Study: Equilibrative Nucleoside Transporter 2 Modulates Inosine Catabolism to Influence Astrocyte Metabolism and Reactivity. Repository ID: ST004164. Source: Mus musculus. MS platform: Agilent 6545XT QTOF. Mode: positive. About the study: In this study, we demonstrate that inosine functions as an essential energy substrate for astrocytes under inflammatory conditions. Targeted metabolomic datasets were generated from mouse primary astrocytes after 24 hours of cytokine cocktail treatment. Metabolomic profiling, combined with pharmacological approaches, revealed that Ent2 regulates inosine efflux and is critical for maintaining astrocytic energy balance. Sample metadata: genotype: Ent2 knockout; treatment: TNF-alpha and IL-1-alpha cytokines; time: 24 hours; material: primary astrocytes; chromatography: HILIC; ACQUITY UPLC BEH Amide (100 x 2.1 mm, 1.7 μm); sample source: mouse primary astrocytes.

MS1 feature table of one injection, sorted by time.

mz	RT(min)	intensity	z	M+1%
444.769	3.91	5.6e2	-	-
526.715	3.91	4.9e2	-	-
510.741	3.91	4.6e2	-	-
338.805	3.92	1.2e3	-	-
404.777	3.92	1.1e3	-	-
542.688	3.92	3.8e2	-	-
340.803	3.92	3.2e2	-	-
324.829	3.92	3.0e2	-	-
420.750	3.92	8.9e2	-	-
406.775	3.92	3.3e2	-	-
261.174	3.92	2.9e2	-	-
460.743	3.93	5.9e2	-	-
422.749	3.93	3.7e2	-	-
300.812	3.94	3.4e2	-	-
241.155	3.96	5.7e2	-	-
96.069	3.96	4.6e2	-	-
366.907	3.96	4.3e2	-	-
436.724	3.96	3.8e2	-	-
191.040	3.97	7.1e2	-	-
162.113	3.97	8.2e2	-	-
99.099	3.97	4.2e2	-	-
228.995	3.97	3.8e2	-	-
170.092	3.98	6.5e2	-	-
228.996	3.98	3.4e2	-	-
165.054	3.98	2.6e2	-	-
260.944	3.99	4.6e2	-	-
143.154	3.99	4.2e2	-	-
147.169	3.99	3.0e2	-	-
101.071	4.00	7.5e2	-	-
244.969	4.00	7.2e2	-	-
207.014	4.00	6.7e2	-	-
93.070	4.00	4.9e2	-	-
70.066	4.00	3.5e2	-	-
156.102	4.01	7.9e2	-	-
124.087	4.01	7.7e2	-	-
147.077	4.01	6.0e2	-	-
382.881	4.01	3.3e2	-	-
222.988	4.02	8.2e2	-	-
109.076	4.02	4.1e2	-	-
90.055	4.02	3.7e2	-	-
153.138	4.02	3.4e2	-	-
159.168	4.02	3.2e2	-	-
250.074	4.02	2.9e2	-	-
136.062	4.02	1.6e3	-	-
85.028	4.02	8.2e2	-	-
104.071	4.02	7.6e2	-	-
134.027	4.03	1.0e3	-	-
69.034	4.03	8.7e2	-	-
88.022	4.03	4.9e2	-	-
194.117	4.03	4.6e2	-	-
128.126	4.03	4.4e2	-	-
186.197	4.03	3.4e2	-	-
142.142	4.04	4.1e2	-	-
58.065	4.05	4.1e2	-	-
314.786	4.05	3.4e2	-	-
101.060	4.06	1.1e3	-	-
81.913	4.06	3.7e2	-	-
387.124	4.06	3.3e2	-	-
71.073	4.09	7.0e2	-	-
545.180	4.09	6.6e2	-	-
383.068	4.09	5.0e2	-	-
214.948	4.10	1.3e3	-	-
55.054	4.10	4.9e2	-	-
268.878	4.11	5.3e2	-	-
627.171	4.11	5.0e2	-	-
619.186	4.11	3.8e2	-	-
207.207	4.12	7.7e2	-	-
306.088	4.12	7.4e2	-	-
321.066	4.12	5.4e2	-	-
286.212	4.12	3.7e2	-	-
399.043	4.12	1.6e3	-	-
80.974	4.12	1.2e3	-	-
561.153	4.12	1.1e3	-	-
252.904	4.12	9.3e2	-	-
657.141	4.12	7.8e2	-	-
575.150	4.12	6.1e2	-	-
344.073	4.12	4.6e2	-	-
1067.371	4.12	4.1e2	-	-
240.100	4.13	1.4e3	-	-
522.202	4.13	1.0e3	-	-
60.081	4.13	5.4e2	-	-
403.134	4.14	1.2e3	-	-
426.112	4.14	1.1e3	-	-
340.966	4.14	4.6e2	-	-
336.087	4.15	1.2e3	-	-
262.104	4.15	7.3e2	-	-
441.090	4.16	7.8e2	-	-
56.050	4.16	5.2e2	-	-
136.062	4.16	3.1e2	-	-
87.045	4.17	3.0e2	-	-
102.091	4.19	7.6e2	-	-
448.074	4.19	5.7e2	-	-
244.902	4.20	1.1e3	-	-
370.216	4.20	9.6e2	-	-
200.912	4.20	5.5e2	-	-
143.154	4.20	5.2e2	-	-
269.233	4.20	4.6e2	-	-
212.953	4.20	2.6e2	-	-
100.076	4.21	6.6e2	-	-
83.050	4.21	4.7e2	-	-
184.938	4.21	3.2e2	-	-
228.927	4.22	1.0e3	-	-
55.054	4.22	7.1e2	-	-
236.175	4.22	5.9e2	-	-
429.240	4.22	4.6e2	-	-
437.302	4.22	4.6e2	-	-
227.187	4.22	2.7e2	-	-
276.000	4.24	7.3e2	-	-
238.044	4.24	7.1e2	-	-
253.202	4.24	6.7e2	-	-
159.077	4.24	3.7e2	-	-
461.055	4.24	3.0e2	-	-
261.054	4.25	5.7e2	-	-
169.133	4.25	3.1e2	-	-
195.003	4.26	9.4e2	-	-
254.018	4.26	4.5e2	-	-
560.089	4.26	3.2e2	-	-
156.077	4.27	1.0e3	-	-
576.064	4.27	9.1e2	-	-
463.317	4.27	4.7e2	-	-
113.071	4.27	4.6e2	-	-
620.161	4.27	4.2e2	-	-
111.055	4.27	3.4e2	-	-
149.024	4.27	3.1e2	-	-
138.066	4.27	3.1e2	-	-
223.977	4.27	2.7e2	-	-
110.096	4.27	1.1e3	-	-
291.974	4.27	1.1e3	-	-
332.146	4.27	5.7e2	-	-
216.063	4.27	4.2e2	-	-
252.904	4.27	4.0e2	-	-
465.333	4.27	3.2e2	-	-
111.076	4.27	3.1e2	-	-
165.054	4.28	3.9e2	-	-
140.126	4.28	3.0e2	-	-
556.217	4.29	5.4e2	-	-
90.055	4.29	3.4e2	-	-
93.045	4.29	3.2e2	-	-
91.054	4.29	3.0e2	-	-
476.716	4.29	2.5e2	-	-
124.087	4.30	8.4e2	-	-
282.839	4.30	7.4e2	-	-
75.092	4.30	4.2e2	-	-
406.210	4.30	2.6e2	-	-
176.037	4.31	5.2e2	-	-
370.753	4.31	3.9e2	-	-
186.197	4.31	3.8e2	-	-
227.187	4.31	3.0e2	-	-
198.197	4.32	1.5e3	-	-
422.749	4.32	3.1e2	-	-
405.208	4.32	1.6e3	-	-
322.106	4.32	7.6e2	-	-
356.777	4.32	3.2e2	-	-
298.813	4.33	9.2e2	-	-
420.751	4.33	7.5e2	-	-
300.811	4.34	3.1e2	-	-
157.169	4.34	2.3e2	-	-
404.776	4.36	4.9e2	-	-
202.180	4.36	4.1e2	-	-
588.189	4.37	6.6e2	-	-
354.779	4.37	7.8e2	-	-
436.725	4.37	6.6e2	-	-
170.093	4.38	2.5e2	-	-
322.831	4.39	4.5e2	-	-
100.040	4.39	4.2e2	-	-
460.743	4.39	3.2e2	-	-
75.092	4.40	3.7e2	-	-
227.187	4.40	2.6e2	-	-
113.115	4.41	9.0e2	-	-
172.181	4.41	8.0e2	-	-
381.079	4.41	8.0e2	-	-
204.226	4.41	4.7e2	-	-
314.786	4.41	4.7e2	-	-
138.066	4.41	4.3e2	-	-
91.054	4.41	3.4e2	-	-
223.977	4.43	3.4e2	-	-
79.054	4.43	2.7e2	-	-
122.097	4.44	3.5e2	-	-
225.207	4.46	3.6e2	-	-
215.139	4.46	6.9e2	-	-
125.071	4.46	3.3e2	-	-
280.092	4.46	3.1e2	-	-
161.093	4.47	4.4e2	-	-
465.333	4.47	3.3e2	-	-
499.010	4.48	1.1e3	-	-
483.037	4.48	1.1e3	-	-
294.057	4.48	8.5e2	-	-
290.134	4.48	7.8e2	-	-
430.013	4.48	6.0e2	-	-
172.096	4.48	3.8e2	-	-
213.208	4.48	2.4e2	-	-
348.068	4.49	1.3e3	-	-
219.025	4.49	1.2e3	-	-
392.058	4.49	1.0e3	-	-
308.092	4.49	5.9e2	-	-
536.966	4.49	5.1e2	-	-
429.240	4.49	4.4e2	-	-
262.128	4.50	8.3e2	-	-
520.992	4.50	6.3e2	-	-
465.049	4.50	3.9e2	-	-
